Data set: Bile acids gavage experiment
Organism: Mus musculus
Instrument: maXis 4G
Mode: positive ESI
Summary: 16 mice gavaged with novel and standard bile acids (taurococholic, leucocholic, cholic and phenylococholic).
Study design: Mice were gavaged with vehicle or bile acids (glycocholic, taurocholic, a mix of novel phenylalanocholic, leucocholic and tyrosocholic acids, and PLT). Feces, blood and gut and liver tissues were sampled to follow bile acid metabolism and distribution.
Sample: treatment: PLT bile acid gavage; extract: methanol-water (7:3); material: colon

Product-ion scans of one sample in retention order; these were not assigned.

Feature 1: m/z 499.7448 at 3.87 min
<peaks>
(201.1244 100%)
(278.1537 20%)
(136.0779 18%)
(380.1441 16%)
(202.1283 11%)
(229.1178 10%)
(147.1144 7%)
(217.0834 6%)
(129.1052 5%)
(391.2380 4%)
(183.1126 4%)
(392.1765 4%)
(184.0978 4%)
(130.0897 3%)
</peaks>

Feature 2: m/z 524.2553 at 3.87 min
<peaks>
(218.1014 100%)
(331.1862 13%)
(245.1188 11%)
(288.2003 9%)
(200.0934 9%)
(228.0861 7%)
(86.1010 7%)
(136.0817 7%)
(219.1042 7%)
(120.0869 6%)
(175.1200 5%)
(217.1322 5%)
(187.1091 4%)
(190.1113 4%)
</peaks>

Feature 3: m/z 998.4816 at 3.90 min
<peaks>
(998.4847 100%)
(303.1668 23%)
(996.4504 18%)
(182.0824 14%)
(263.1447 13%)
(230.1110 13%)
(721.3437 12%)
(477.2636 11%)
(204.0900 10%)
(339.1156 9%)
(304.1747 9%)
(742.2483 9%)
(180.1052 9%)
(672.3228 9%)
</peaks>

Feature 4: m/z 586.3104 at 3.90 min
<peaks>
(185.1672 100%)
(213.1595 43%)
(120.0842 25%)
(186.1677 14%)
(86.1006 11%)
(173.0923 11%)
(145.0999 11%)
(187.1473 11%)
(314.2043 10%)
(215.1424 9%)
(324.1427 8%)
(219.1136 8%)
(201.1183 7%)
(180.1084 7%)
</peaks>

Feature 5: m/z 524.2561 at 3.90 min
<peaks>
(218.1046 100%)
(331.1845 95%)
(270.1471 25%)
(199.1845 24%)
(359.1827 19%)
(159.0929 18%)
(180.1032 17%)
(187.1063 16%)
(120.0882 15%)
(213.1222 15%)
(288.2010 14%)
(227.1738 14%)
(332.1878 14%)
(136.0774 13%)
</peaks>

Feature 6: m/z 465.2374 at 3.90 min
<peaks>
(465.2351 100%)
(110.0763 10%)
(136.0750 7%)
(272.0727 7%)
(211.1489 7%)
(377.1445 7%)
(120.0867 6%)
(175.1224 6%)
(195.1233 6%)
(180.0980 6%)
(254.0725 6%)
(379.1419 5%)
(183.1533 5%)
(343.1311 5%)
</peaks>

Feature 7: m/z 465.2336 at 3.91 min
<peaks>
(465.2345 100%)
(120.0845 16%)
(159.0913 14%)
(175.1170 10%)
(254.0713 9%)
(361.1419 8%)
(218.0543 8%)
(143.1205 8%)
(241.1265 7%)
(272.0808 6%)
(359.1307 6%)
(155.0830 6%)
(263.1468 6%)
(177.1079 6%)
</peaks>

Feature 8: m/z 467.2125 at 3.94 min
<peaks>
(467.2120 100%)
(110.0765 41%)
(120.0845 25%)
(136.0813 17%)
(465.2323 17%)
(86.1012 15%)
(177.0582 14%)
(272.0784 11%)
(156.0783 11%)
(107.0543 10%)
(130.0906 9%)
(188.0694 9%)
(169.0947 9%)
(121.0844 9%)
</peaks>

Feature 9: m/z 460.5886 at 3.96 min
<peaks>
(207.1139 100%)
(120.0842 61%)
(244.1654 50%)
(235.1085 42%)
(129.1052 25%)
(277.1182 24%)
(244.1308 24%)
(249.1225 18%)
(364.1497 15%)
(187.1088 15%)
(215.1414 13%)
(414.2348 12%)
(233.1643 11%)
(208.1171 10%)
</peaks>

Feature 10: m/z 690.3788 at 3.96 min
<peaks>
(244.1664 100%)
(690.3795 69%)
(120.0829 19%)
(471.3260 18%)
(673.2648 18%)
(245.1664 17%)
(182.0823 15%)
(187.1081 15%)
(277.1113 15%)
(548.3013 15%)
(147.1121 14%)
(576.3082 14%)
(463.2267 14%)
(364.1462 14%)
</peaks>

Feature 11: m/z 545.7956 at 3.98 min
<peaks>
(228.1342 100%)
(401.2826 45%)
(200.1394 40%)
(244.0953 37%)
(175.1210 36%)
(516.3121 34%)
(183.1137 31%)
(211.1089 30%)
(340.1489 28%)
(86.1013 27%)
(357.1763 25%)
(383.1936 25%)
(216.0981 23%)
(411.1818 22%)
</peaks>

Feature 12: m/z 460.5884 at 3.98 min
<peaks>
(207.1143 100%)
(120.0847 64%)
(244.1672 57%)
(235.1096 33%)
(244.1325 28%)
(277.1178 27%)
(249.1240 26%)
(364.1489 25%)
(215.1403 25%)
(129.1058 20%)
(187.1084 20%)
(159.1154 18%)
(315.1693 15%)
(226.1171 13%)
</peaks>

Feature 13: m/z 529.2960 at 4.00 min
<peaks>
(211.1459 100%)
(217.1342 97%)
(262.1401 68%)
(183.1519 55%)
(263.1387 54%)
(245.1295 51%)
(120.0850 41%)
(86.1014 26%)
(439.2524 23%)
(187.1068 23%)
(277.1176 23%)
(529.2913 22%)
(218.1353 21%)
(358.2125 19%)
</peaks>

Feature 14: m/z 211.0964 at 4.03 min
<peaks>
(105.0376 100%)
(77.0451 15%)
(106.0406 10%)
(149.0627 8%)
(84.9651 5%)
(105.0136 3%)
(140.9600 3%)
(156.9718 3%)
(180.0041 3%)
(176.9786 3%)
(175.0086 3%)
(117.0738 3%)
(146.1003 3%)
(121.9596 2%)
</peaks>

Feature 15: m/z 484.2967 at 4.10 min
<peaks>
(484.2995 100%)
(156.0778 92%)
(110.0766 59%)
(466.2879 50%)
(438.2938 48%)
(420.2820 42%)
(175.1221 29%)
(467.2943 19%)
(112.0903 18%)
(180.1018 17%)
(120.0833 14%)
(259.0928 14%)
(421.2935 14%)
(116.0764 13%)
</peaks>

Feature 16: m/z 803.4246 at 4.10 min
<peaks>
(272.1591 100%)
(532.2748 49%)
(385.2041 33%)
(504.2734 33%)
(419.2259 27%)
(803.4246 25%)
(357.2093 21%)
(242.1486 17%)
(344.1941 14%)
(116.0742 13%)
(487.2634 12%)
(197.1273 11%)
(533.2816 10%)
(386.2137 10%)
</peaks>

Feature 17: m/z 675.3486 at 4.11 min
<peaks>
(215.1394 100%)
(187.1432 72%)
(197.1294 63%)
(310.2118 62%)
(673.2929 27%)
(86.1032 26%)
(312.1530 25%)
(169.1344 21%)
(673.3306 19%)
(465.2146 17%)
(459.2161 16%)
(461.2495 14%)
(216.1399 14%)
(673.3842 13%)
</peaks>

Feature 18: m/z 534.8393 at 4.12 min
<peaks>
(227.1753 100%)
(199.1801 81%)
(532.2648 23%)
(303.1731 18%)
(340.2587 15%)
(200.1853 15%)
(155.0852 14%)
(86.0998 14%)
(175.1218 13%)
(533.2892 12%)
(211.1438 12%)
(491.3234 11%)
(381.2466 11%)
(177.0525 10%)
</peaks>

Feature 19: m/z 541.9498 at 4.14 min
<peaks>
(201.1239 100%)
(136.0790 71%)
(229.1178 60%)
(278.1537 58%)
(147.1166 47%)
(86.1024 43%)
(539.3937 38%)
(129.1046 27%)
(183.1116 26%)
(229.1551 26%)
(130.0890 25%)
(202.1290 23%)
(295.1646 21%)
(219.1465 21%)
</peaks>

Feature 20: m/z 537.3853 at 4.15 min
<peaks>
(537.3862 100%)
(519.3729 37%)
(145.0650 31%)
(199.1845 22%)
(147.1165 20%)
(136.0807 18%)
(120.0847 17%)
(129.1031 17%)
(227.1736 15%)
(199.0721 13%)
(405.2037 12%)
(501.3706 12%)
(185.1318 12%)
(535.3129 11%)
</peaks>

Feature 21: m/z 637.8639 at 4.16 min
<peaks>
(227.1752 100%)
(326.2416 58%)
(199.1815 52%)
(425.3101 17%)
(228.1787 13%)
(199.1437 13%)
(327.2473 12%)
(397.3161 9%)
(588.3736 8%)
(425.7140 7%)
(136.0782 7%)
(312.2288 6%)
(171.1512 6%)
(213.1600 6%)
</peaks>

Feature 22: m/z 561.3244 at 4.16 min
<peaks>
(192.1033 100%)
(305.1844 34%)
(193.1056 16%)
(333.1818 14%)
(229.1552 8%)
(306.1951 7%)
(116.0745 7%)
(561.3306 6%)
(267.1458 6%)
(484.3011 5%)
(146.1009 5%)
(559.2935 5%)
(121.0812 4%)
(86.1014 4%)
</peaks>

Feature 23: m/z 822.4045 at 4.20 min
<peaks>
(822.4114 100%)
(820.4647 58%)
(690.2971 57%)
(663.3345 48%)
(820.3799 41%)
(204.0867 39%)
(213.1240 37%)
(279.1385 36%)
(146.0673 34%)
(567.1808 33%)
(343.1575 33%)
(480.2396 32%)
(564.2742 30%)
(255.1070 30%)
</peaks>

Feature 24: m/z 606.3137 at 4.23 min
<peaks>
(206.1180 100%)
(277.1894 55%)
(440.2513 54%)
(458.2619 38%)
(441.2473 22%)
(207.1222 15%)
(459.2645 12%)
(278.1947 11%)
(442.2588 9%)
(107.0551 9%)
(236.1294 8%)
(359.1587 8%)
(293.1853 6%)
(606.3110 6%)
</peaks>

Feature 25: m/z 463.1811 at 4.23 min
<peaks>
(463.1819 100%)
(461.2948 15%)
(287.1355 12%)
(158.0835 11%)
(448.1595 11%)
(339.1194 10%)
(180.0987 8%)
(116.0752 7%)
(120.0846 7%)
(86.1022 6%)
(184.0113 6%)
(201.1268 6%)
(388.2191 6%)
(200.1330 5%)
</peaks>

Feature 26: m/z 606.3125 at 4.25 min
<peaks>
(206.1183 100%)
(440.2548 50%)
(277.1910 48%)
(458.2671 43%)
(441.2379 16%)
(120.0864 16%)
(278.1926 15%)
(185.1691 15%)
(222.1104 15%)
(86.1033 15%)
(606.3103 13%)
(207.1231 13%)
(234.1088 11%)
(442.2653 11%)
</peaks>

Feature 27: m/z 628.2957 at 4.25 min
<peaks>
(628.2988 100%)
(120.0863 9%)
(110.0639 7%)
(129.1068 7%)
(130.0531 6%)
(141.1058 6%)
(302.0943 6%)
(297.1629 6%)
(300.1536 6%)
(306.1172 5%)
(398.1110 5%)
(182.1035 5%)
(396.2243 5%)
(221.1256 5%)
</peaks>

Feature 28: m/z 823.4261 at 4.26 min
<peaks>
(394.2065 100%)
(493.2748 96%)
(610.3291 69%)
(511.2848 60%)
(412.2173 54%)
(280.1638 50%)
(494.2836 37%)
(214.1181 36%)
(512.2885 25%)
(298.1753 20%)
(611.3157 19%)
(395.2061 19%)
(181.0986 17%)
(476.2391 16%)
</peaks>

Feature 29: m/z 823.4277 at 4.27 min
<peaks>
(394.2088 100%)
(493.2753 85%)
(280.1649 74%)
(610.3260 70%)
(412.2163 54%)
(511.2891 51%)
(494.2791 46%)
(298.1735 42%)
(214.1208 40%)
(445.2395 29%)
(395.2214 24%)
(270.1793 21%)
(512.2924 21%)
(454.2286 19%)
</peaks>

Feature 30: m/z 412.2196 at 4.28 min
<peaks>
(177.0560 100%)
(120.0843 26%)
(147.0423 18%)
(349.2318 17%)
(290.1434 15%)
(145.0378 14%)
(367.1968 13%)
(181.1008 12%)
(235.1492 12%)
(329.2085 12%)
(187.1495 11%)
(201.1310 11%)
(147.1180 11%)
(225.1640 10%)
</peaks>
